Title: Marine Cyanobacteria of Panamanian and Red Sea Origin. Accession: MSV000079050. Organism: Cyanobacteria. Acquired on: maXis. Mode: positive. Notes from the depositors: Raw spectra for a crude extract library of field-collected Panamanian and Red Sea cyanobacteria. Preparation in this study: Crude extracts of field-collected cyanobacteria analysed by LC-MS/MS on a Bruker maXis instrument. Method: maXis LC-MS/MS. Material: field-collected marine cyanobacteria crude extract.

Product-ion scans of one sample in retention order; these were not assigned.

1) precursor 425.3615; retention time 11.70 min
147.117 (74)
159.115 (44)
387.322 (43)
407.339 (60)
408.330 (47)
409.340 (43)
422.344 (54)
423.294 (53)
423.331 (314)
425.361 (1000)

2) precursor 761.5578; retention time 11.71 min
134.049 (71)
180.030 (71)
215.068 (76)
265.219 (74)
328.246 (69)
362.236 (164)
647.450 (142)
743.538 (74)
759.575 (746)
761.552 (1000)

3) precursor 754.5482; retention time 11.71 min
146.116 (44)
181.050 (57)
253.074 (116)
495.331 (45)
502.456 (39)
578.512 (231)
579.517 (153)
622.524 (39)
647.437 (64)
754.545 (1000)

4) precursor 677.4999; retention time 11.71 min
143.039 (36)
146.118 (40)
221.079 (36)
239.099 (36)
261.085 (46)
339.320 (49)
617.400 (34)
674.469 (56)
675.473 (105)
677.496 (1000)

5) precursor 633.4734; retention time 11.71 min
156.072 (53)
254.152 (47)
264.267 (70)
310.236 (57)
577.460 (116)
614.484 (52)
618.459 (53)
630.584 (71)
631.440 (57)
633.470 (1000)

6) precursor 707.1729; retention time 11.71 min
223.063 (126)
285.010 (294)
287.008 (105)
361.033 (167)
372.107 (141)
373.102 (111)
446.122 (146)
447.111 (120)
705.467 (129)
707.169 (1000)

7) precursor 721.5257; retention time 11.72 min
145.108 (38)
146.119 (30)
338.335 (42)
383.959 (47)
663.457 (34)
717.577 (55)
719.026 (37)
719.497 (63)
719.567 (42)
721.522 (1000)

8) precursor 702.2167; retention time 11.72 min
266.998 (244)
281.052 (269)
285.011 (218)
299.063 (311)
355.070 (409)
359.029 (224)
371.103 (1000)
373.097 (220)
429.091 (207)
445.119 (539)

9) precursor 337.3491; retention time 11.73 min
137.131 (103)
143.087 (256)
157.099 (226)
159.118 (172)
171.118 (119)
173.132 (142)
183.174 (101)
185.133 (106)
335.330 (117)
337.347 (1000)

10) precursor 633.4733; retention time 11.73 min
139.059 (36)
146.116 (124)
155.080 (36)
170.088 (50)
183.101 (45)
243.127 (43)
521.309 (49)
630.355 (39)
631.420 (117)
633.470 (1000)

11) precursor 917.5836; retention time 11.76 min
565.245 (276)
579.256 (741)
580.264 (406)
591.265 (249)
607.252 (315)
639.283 (697)
640.274 (301)
885.560 (281)
915.603 (453)
917.588 (1000)

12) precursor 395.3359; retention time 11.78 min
109.102 (107)
121.101 (119)
123.082 (95)
123.118 (167)
136.126 (94)
377.290 (95)
379.299 (109)
393.219 (96)
393.318 (543)
395.333 (1000)

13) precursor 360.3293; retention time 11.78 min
94.064 (217)
145.102 (85)
163.076 (80)
209.097 (80)
286.257 (72)
343.339 (81)
357.312 (107)
358.254 (163)
358.321 (260)
360.327 (1000)

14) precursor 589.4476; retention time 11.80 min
156.077 (41)
195.064 (52)
213.075 (103)
337.163 (39)
463.305 (47)
586.430 (39)
586.522 (78)
587.372 (156)
587.422 (79)
589.445 (1000)

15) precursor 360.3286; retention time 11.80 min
94.065 (91)
109.101 (83)
137.133 (53)
183.119 (42)
341.286 (63)
343.337 (55)
357.310 (65)
358.255 (42)
358.317 (108)
360.326 (1000)

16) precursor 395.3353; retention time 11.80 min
123.118 (88)
149.131 (82)
175.152 (77)
191.182 (73)
295.240 (70)
343.335 (74)
345.351 (81)
393.208 (91)
393.320 (374)
395.334 (1000)

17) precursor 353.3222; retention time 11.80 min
143.086 (391)
145.101 (422)
157.099 (240)
159.117 (225)
173.132 (198)
199.148 (217)
351.275 (216)
351.306 (613)
351.362 (355)
353.322 (1000)

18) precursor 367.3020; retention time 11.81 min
143.086 (184)
145.100 (99)
157.101 (119)
161.097 (121)
183.119 (112)
185.132 (123)
199.157 (100)
365.285 (189)
365.320 (341)
367.299 (1000)

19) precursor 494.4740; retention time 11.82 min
233.138 (144)
395.329 (159)
397.346 (134)
455.346 (148)
457.311 (236)
491.355 (143)
492.354 (167)
492.362 (141)
492.454 (1000)
494.470 (954)

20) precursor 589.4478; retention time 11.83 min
156.076 (45)
213.076 (102)
325.207 (34)
463.307 (34)
481.272 (33)
586.420 (36)
586.533 (47)
587.372 (185)
587.532 (50)
589.446 (1000)

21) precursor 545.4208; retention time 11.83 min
229.195 (57)
262.128 (46)
277.089 (51)
419.277 (42)
445.354 (46)
542.473 (95)
542.539 (57)
543.383 (134)
543.469 (72)
545.417 (1000)

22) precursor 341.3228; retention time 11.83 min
145.102 (128)
157.102 (152)
159.118 (245)
171.119 (130)
173.134 (462)
187.146 (165)
271.244 (86)
339.272 (92)
339.305 (386)
341.319 (1000)

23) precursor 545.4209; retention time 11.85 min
100.076 (53)
122.096 (70)
177.158 (54)
419.283 (83)
445.318 (50)
542.422 (61)
542.470 (103)
543.387 (158)
543.477 (133)
545.420 (1000)

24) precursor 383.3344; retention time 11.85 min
121.101 (98)
123.117 (113)
169.101 (118)
199.149 (106)
215.179 (102)
247.241 (114)
365.313 (110)
367.346 (98)
381.316 (367)
383.332 (1000)

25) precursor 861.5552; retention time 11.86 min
415.177 (839)
416.183 (361)
471.241 (725)
527.301 (1000)
528.302 (452)
637.300 (406)
693.366 (470)
731.420 (267)
749.425 (692)
861.558 (344)

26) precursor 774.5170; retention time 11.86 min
277.104 (106)
288.156 (168)
295.128 (157)
334.165 (304)
353.184 (142)
395.338 (101)
662.390 (113)
714.492 (202)
772.495 (344)
774.513 (1000)

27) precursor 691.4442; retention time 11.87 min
161.095 (65)
205.086 (125)
207.100 (60)
233.086 (81)
251.092 (347)
519.295 (76)
631.426 (131)
688.478 (71)
689.482 (72)
691.443 (1000)

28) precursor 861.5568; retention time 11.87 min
415.177 (824)
416.180 (344)
471.236 (816)
472.240 (270)
527.303 (1000)
528.309 (332)
637.299 (393)
693.364 (527)
731.421 (399)
749.432 (570)

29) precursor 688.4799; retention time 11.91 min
205.087 (257)
223.095 (181)
233.080 (175)
251.091 (1000)
252.098 (183)
269.105 (306)
519.298 (199)
631.419 (260)
686.461 (135)
688.479 (684)

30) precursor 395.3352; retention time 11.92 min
109.102 (209)
171.115 (91)
221.137 (88)
227.138 (93)
232.133 (85)
253.192 (141)
375.352 (98)
393.210 (189)
393.314 (429)
395.333 (1000)

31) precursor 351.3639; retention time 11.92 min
143.085 (209)
145.101 (285)
157.101 (193)
159.116 (230)
169.108 (175)
171.116 (301)
333.348 (189)
349.181 (166)
349.347 (460)
351.363 (1000)

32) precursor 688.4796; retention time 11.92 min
187.074 (192)
205.086 (424)
233.081 (492)
251.092 (1000)
252.095 (255)
269.103 (505)
519.290 (233)
631.420 (454)
686.465 (238)
688.474 (959)

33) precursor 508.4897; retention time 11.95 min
266.129 (139)
409.351 (168)
463.355 (105)
469.310 (91)
488.454 (98)
505.348 (286)
505.460 (131)
506.350 (298)
506.469 (834)
508.487 (1000)

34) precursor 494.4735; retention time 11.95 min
167.144 (110)
227.125 (155)
395.328 (167)
433.313 (108)
451.345 (119)
491.354 (197)
491.431 (110)
492.353 (107)
492.457 (493)
494.470 (1000)

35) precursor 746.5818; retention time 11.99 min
238.252 (155)
252.267 (284)
270.280 (143)
300.287 (128)
534.525 (112)
552.536 (1000)
553.539 (347)
570.549 (555)
571.545 (264)
746.577 (438)

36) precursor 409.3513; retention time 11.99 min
95.083 (113)
151.080 (133)
151.146 (114)
241.150 (102)
390.322 (173)
406.319 (118)
406.365 (103)
407.286 (129)
407.336 (901)
409.346 (1000)

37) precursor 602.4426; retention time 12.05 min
161.058 (356)
179.070 (279)
189.054 (193)
207.066 (489)
225.075 (1000)
411.273 (223)
433.254 (302)
545.382 (310)
600.423 (150)
602.441 (562)

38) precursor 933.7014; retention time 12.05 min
187.078 (136)
199.114 (115)
223.110 (121)
241.123 (1000)
242.126 (168)
253.123 (125)
449.343 (365)
467.352 (574)
468.351 (229)
489.333 (180)

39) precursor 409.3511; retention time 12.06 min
123.115 (127)
137.134 (68)
149.135 (70)
157.102 (106)
163.146 (85)
183.119 (79)
209.130 (71)
267.169 (80)
407.333 (541)
409.349 (1000)

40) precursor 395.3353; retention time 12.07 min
109.098 (226)
155.089 (215)
185.099 (163)
203.181 (240)
377.379 (205)
393.213 (205)
393.264 (177)
393.314 (397)
393.356 (209)
395.333 (1000)

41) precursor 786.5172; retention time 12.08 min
254.150 (67)
282.149 (72)
300.158 (73)
318.168 (86)
346.165 (228)
364.177 (88)
554.355 (60)
726.493 (140)
727.508 (69)
786.510 (1000)

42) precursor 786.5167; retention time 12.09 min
254.148 (104)
300.159 (90)
318.169 (146)
328.156 (100)
346.165 (227)
364.173 (101)
674.395 (84)
726.489 (99)
727.514 (93)
786.511 (1000)

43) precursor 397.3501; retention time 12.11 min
133.067 (134)
157.102 (124)
235.240 (105)
379.329 (96)
381.323 (106)
383.331 (131)
395.233 (106)
395.266 (95)
395.332 (598)
397.347 (1000)

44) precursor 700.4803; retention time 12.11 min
254.285 (127)
292.151 (153)
320.147 (172)
416.199 (213)
508.513 (270)
526.525 (166)
527.523 (127)
528.332 (213)
641.456 (164)
700.472 (1000)

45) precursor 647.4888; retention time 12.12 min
146.120 (158)
175.154 (162)
264.267 (176)
265.210 (119)
610.510 (124)
629.518 (135)
632.633 (118)
645.395 (136)
645.478 (236)
647.486 (1000)

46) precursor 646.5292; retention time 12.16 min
100.040 (155)
146.119 (210)
310.241 (147)
628.516 (181)
629.518 (135)
632.644 (141)
643.406 (156)
643.511 (153)
644.443 (132)
646.528 (1000)

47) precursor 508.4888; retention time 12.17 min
184.116 (89)
410.353 (105)
465.325 (93)
471.336 (104)
505.359 (113)
506.313 (99)
506.361 (132)
506.414 (149)
506.471 (657)
508.488 (1000)

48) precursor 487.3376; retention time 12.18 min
263.082 (759)
319.145 (391)
375.209 (1000)
376.214 (129)
431.268 (203)
484.388 (141)
484.483 (540)
485.344 (200)
485.387 (161)
485.491 (283)

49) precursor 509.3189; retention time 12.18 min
123.116 (56)
125.132 (63)
183.113 (54)
409.348 (70)
467.326 (80)
506.467 (174)
507.342 (98)
507.393 (93)
507.470 (163)
509.316 (1000)

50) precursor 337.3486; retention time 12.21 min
131.086 (594)
144.141 (604)
145.100 (701)
149.134 (565)
159.116 (961)
169.101 (589)
224.130 (913)
256.266 (1000)
335.331 (681)
337.351 (671)

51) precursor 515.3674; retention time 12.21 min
109.064 (188)
181.051 (334)
255.122 (206)
291.115 (1000)
292.119 (143)
347.178 (583)
403.241 (941)
404.243 (351)
407.240 (246)
459.302 (282)

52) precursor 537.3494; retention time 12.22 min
100.078 (66)
253.123 (46)
254.165 (50)
471.801 (52)
534.500 (200)
535.338 (82)
535.371 (108)
535.433 (76)
535.505 (154)
537.347 (1000)

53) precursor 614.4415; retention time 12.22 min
291.117 (301)
347.179 (467)
403.238 (791)
404.247 (341)
459.301 (417)
460.304 (192)
502.307 (224)
515.365 (277)
612.549 (210)
614.439 (1000)

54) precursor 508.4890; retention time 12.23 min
237.230 (113)
407.340 (111)
409.348 (208)
449.348 (167)
469.355 (110)
488.329 (110)
505.458 (158)
506.385 (248)
506.470 (756)
508.487 (1000)

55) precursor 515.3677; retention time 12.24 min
181.050 (84)
291.115 (744)
292.118 (106)
347.177 (361)
348.182 (110)
403.239 (1000)
404.244 (245)
405.244 (73)
459.302 (246)
460.307 (108)

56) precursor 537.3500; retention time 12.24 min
100.075 (66)
244.126 (43)
290.151 (37)
499.344 (38)
520.490 (41)
534.393 (61)
534.504 (201)
535.372 (74)
535.507 (157)
537.348 (1000)

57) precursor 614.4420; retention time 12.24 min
291.116 (77)
347.173 (151)
390.189 (73)
403.239 (274)
459.302 (171)
460.302 (72)
502.316 (152)
503.316 (72)
612.556 (96)
614.440 (1000)

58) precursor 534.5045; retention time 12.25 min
100.072 (97)
177.165 (101)
291.115 (117)
347.181 (129)
403.238 (161)
459.303 (187)
531.334 (153)
532.404 (102)
532.486 (544)
534.502 (1000)

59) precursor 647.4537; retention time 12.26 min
146.119 (100)
235.155 (45)
264.267 (60)
311.076 (45)
382.241 (51)
423.200 (87)
535.322 (82)
632.627 (50)
645.509 (56)
647.450 (1000)

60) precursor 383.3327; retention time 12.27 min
109.066 (224)
157.104 (177)
171.118 (261)
173.131 (144)
185.137 (147)
201.129 (144)
366.330 (140)
381.315 (682)
381.352 (449)
383.330 (1000)

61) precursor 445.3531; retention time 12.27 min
123.115 (111)
159.116 (127)
161.042 (99)
173.128 (85)
257.223 (99)
425.339 (94)
442.321 (149)
442.428 (147)
443.331 (693)
445.350 (1000)

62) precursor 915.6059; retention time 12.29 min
591.255 (613)
592.259 (272)
607.259 (213)
635.323 (177)
637.301 (399)
638.308 (208)
639.281 (250)
858.614 (176)
913.616 (257)
915.597 (1000)

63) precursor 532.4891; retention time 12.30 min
226.101 (107)
405.214 (275)
431.337 (154)
433.348 (162)
461.287 (105)
517.333 (104)
529.454 (221)
530.381 (148)
530.471 (609)
532.486 (1000)

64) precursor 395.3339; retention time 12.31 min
159.117 (103)
161.094 (87)
161.134 (91)
175.111 (103)
185.133 (104)
187.148 (101)
377.377 (89)
393.209 (150)
393.351 (229)
395.332 (1000)

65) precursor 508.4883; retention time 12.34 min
109.101 (86)
209.191 (83)
409.345 (182)
411.363 (88)
471.318 (92)
505.359 (103)
505.448 (112)
506.380 (146)
506.470 (604)
508.485 (1000)

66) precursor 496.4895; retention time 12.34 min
437.340 (104)
455.322 (83)
459.359 (81)
478.399 (120)
493.358 (171)
493.457 (147)
494.367 (170)
494.471 (504)
494.577 (110)
496.486 (1000)

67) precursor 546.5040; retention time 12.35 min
120.981 (109)
122.098 (109)
136.110 (151)
445.346 (112)
530.475 (118)
543.430 (109)
543.475 (150)
544.383 (112)
544.485 (432)
546.501 (1000)

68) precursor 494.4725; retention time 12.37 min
137.127 (86)
193.200 (82)
268.173 (90)
397.348 (92)
455.322 (118)
491.357 (94)
491.439 (83)
492.359 (105)
492.453 (435)
494.472 (1000)

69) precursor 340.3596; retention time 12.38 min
102.089 (82)
131.086 (57)
145.103 (146)
147.118 (65)
160.120 (58)
207.083 (57)
338.205 (72)
338.283 (65)
338.343 (156)
340.359 (1000)

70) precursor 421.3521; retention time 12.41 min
95.089 (111)
97.100 (136)
135.117 (129)
147.116 (134)
179.176 (102)
189.163 (129)
267.178 (108)
283.210 (97)
419.336 (492)
421.348 (1000)

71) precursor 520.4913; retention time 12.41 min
123.118 (128)
151.152 (169)
163.148 (135)
237.169 (131)
421.351 (136)
423.368 (169)
517.372 (128)
517.454 (276)
518.471 (646)
520.486 (1000)

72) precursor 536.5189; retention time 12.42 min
122.101 (122)
165.170 (96)
217.195 (96)
294.153 (106)
533.367 (127)
533.401 (227)
533.490 (207)
534.410 (132)
534.501 (952)
536.519 (1000)

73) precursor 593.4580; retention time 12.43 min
146.116 (96)
273.193 (69)
533.431 (114)
534.431 (98)
535.457 (65)
590.471 (62)
590.566 (185)
591.405 (100)
591.470 (89)
593.453 (1000)

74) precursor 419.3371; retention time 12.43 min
109.103 (188)
133.099 (184)
135.118 (176)
175.149 (211)
219.207 (170)
371.363 (215)
416.383 (221)
416.413 (238)
417.372 (713)
419.334 (1000)

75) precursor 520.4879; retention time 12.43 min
105.069 (134)
135.116 (141)
163.149 (131)
419.329 (125)
421.350 (189)
423.363 (268)
517.456 (125)
518.373 (250)
518.470 (602)
520.489 (1000)

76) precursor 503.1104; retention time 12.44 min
145.104 (265)
387.356 (212)
463.354 (552)
465.377 (233)
488.422 (230)
500.362 (422)
500.423 (617)
500.511 (525)
501.368 (1000)
501.430 (519)

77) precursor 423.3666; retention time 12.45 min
95.088 (85)
109.101 (77)
149.133 (69)
161.134 (68)
203.175 (74)
229.198 (55)
269.188 (56)
421.203 (141)
421.348 (339)
423.365 (1000)

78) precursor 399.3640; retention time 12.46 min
115.055 (86)
130.072 (86)
143.087 (98)
145.099 (126)
174.137 (112)
241.195 (85)
257.225 (132)
397.295 (96)
397.347 (1000)
399.362 (888)

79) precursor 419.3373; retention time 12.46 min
107.085 (199)
135.115 (333)
189.158 (192)
291.211 (221)
309.221 (208)
399.363 (270)
416.393 (335)
417.311 (299)
417.371 (743)
419.335 (1000)

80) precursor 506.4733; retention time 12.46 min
409.344 (246)
411.361 (196)
466.320 (244)
488.420 (159)
503.360 (182)
503.382 (199)
504.334 (321)
504.409 (191)
504.453 (778)
506.468 (1000)

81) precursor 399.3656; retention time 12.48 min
95.087 (110)
109.099 (133)
152.149 (82)
169.105 (83)
171.119 (162)
185.137 (119)
243.208 (95)
382.357 (81)
397.346 (405)
399.361 (1000)

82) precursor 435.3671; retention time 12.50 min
119.085 (100)
123.115 (135)
133.102 (128)
161.129 (115)
163.145 (135)
191.180 (104)
283.217 (103)
432.335 (135)
433.352 (908)
435.367 (1000)

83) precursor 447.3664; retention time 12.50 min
109.100 (106)
121.103 (90)
149.022 (168)
179.181 (89)
227.088 (144)
259.239 (128)
444.343 (177)
445.351 (527)
445.397 (189)
447.366 (1000)

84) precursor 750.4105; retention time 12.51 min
146.118 (56)
189.090 (62)
502.443 (44)
709.382 (1000)
710.385 (321)
711.379 (465)
712.385 (143)
713.390 (46)
747.470 (46)
748.545 (44)

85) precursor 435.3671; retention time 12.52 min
95.084 (79)
100.080 (90)
105.071 (78)
123.119 (117)
149.134 (134)
163.149 (127)
418.333 (83)
432.333 (190)
433.348 (720)
435.367 (1000)

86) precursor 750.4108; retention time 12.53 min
162.110 (31)
502.443 (63)
693.347 (64)
695.347 (37)
709.382 (1000)
710.385 (506)
711.383 (591)
712.384 (147)
713.376 (52)

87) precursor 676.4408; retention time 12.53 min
122.093 (123)
145.106 (130)
146.119 (180)
233.130 (119)
337.214 (119)
392.262 (108)
465.337 (173)
673.384 (165)
674.492 (184)
676.436 (1000)

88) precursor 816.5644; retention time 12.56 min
259.096 (374)
277.106 (202)
305.102 (542)
323.113 (536)
355.064 (240)
362.159 (233)
759.501 (359)
813.560 (352)
814.548 (359)
816.562 (1000)

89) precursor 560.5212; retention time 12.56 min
100.074 (101)
146.118 (159)
153.073 (107)
175.055 (106)
544.488 (98)
557.409 (155)
557.488 (264)
558.381 (124)
558.499 (701)
560.517 (1000)

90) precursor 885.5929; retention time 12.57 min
183.116 (90)
433.358 (122)
453.315 (107)
547.270 (377)
548.270 (145)
606.280 (246)
607.286 (430)
608.301 (217)
883.539 (104)
885.590 (1000)

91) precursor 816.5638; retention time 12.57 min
259.102 (209)
277.106 (300)
305.103 (210)
323.114 (356)
643.406 (222)
703.446 (164)
756.539 (167)
759.503 (232)
814.553 (217)
816.562 (1000)

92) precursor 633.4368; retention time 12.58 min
107.074 (137)
121.102 (130)
271.208 (129)
363.168 (130)
419.233 (136)
531.355 (150)
630.390 (130)
631.459 (130)
631.598 (182)
633.434 (1000)

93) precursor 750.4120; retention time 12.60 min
694.355 (31)
709.381 (1000)
710.384 (454)
711.380 (520)
712.382 (176)
713.386 (33)

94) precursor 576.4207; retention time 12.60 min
279.079 (791)
335.142 (429)
363.173 (554)
391.202 (261)
419.234 (1000)
475.297 (648)
476.304 (267)
531.361 (617)
574.534 (412)
576.420 (605)

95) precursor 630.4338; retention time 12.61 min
279.078 (593)
335.142 (765)
363.173 (509)
391.205 (217)
419.236 (1000)
420.239 (422)
475.298 (904)
476.302 (322)
531.359 (668)
532.364 (210)

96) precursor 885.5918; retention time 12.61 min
355.276 (87)
355.318 (146)
419.243 (73)
547.270 (263)
548.268 (96)
606.282 (87)
607.289 (461)
608.290 (268)
609.273 (135)
885.589 (1000)

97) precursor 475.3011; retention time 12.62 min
279.077 (1000)
280.083 (146)
281.084 (92)
363.176 (89)
419.232 (654)
420.239 (269)
472.488 (107)
473.340 (202)
473.393 (252)
473.487 (127)

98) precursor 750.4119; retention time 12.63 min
693.349 (40)
709.381 (1000)
710.383 (429)
711.381 (460)
712.384 (168)
713.384 (36)

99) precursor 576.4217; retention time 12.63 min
279.078 (517)
335.141 (470)
363.171 (464)
419.234 (1000)
420.238 (237)
475.296 (824)
531.361 (288)
532.359 (215)
574.533 (187)
576.418 (374)

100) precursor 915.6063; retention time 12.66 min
418.191 (177)
531.239 (268)
591.259 (699)
592.261 (318)
636.318 (241)
802.477 (199)
854.574 (234)
912.608 (193)
913.624 (251)
915.599 (1000)
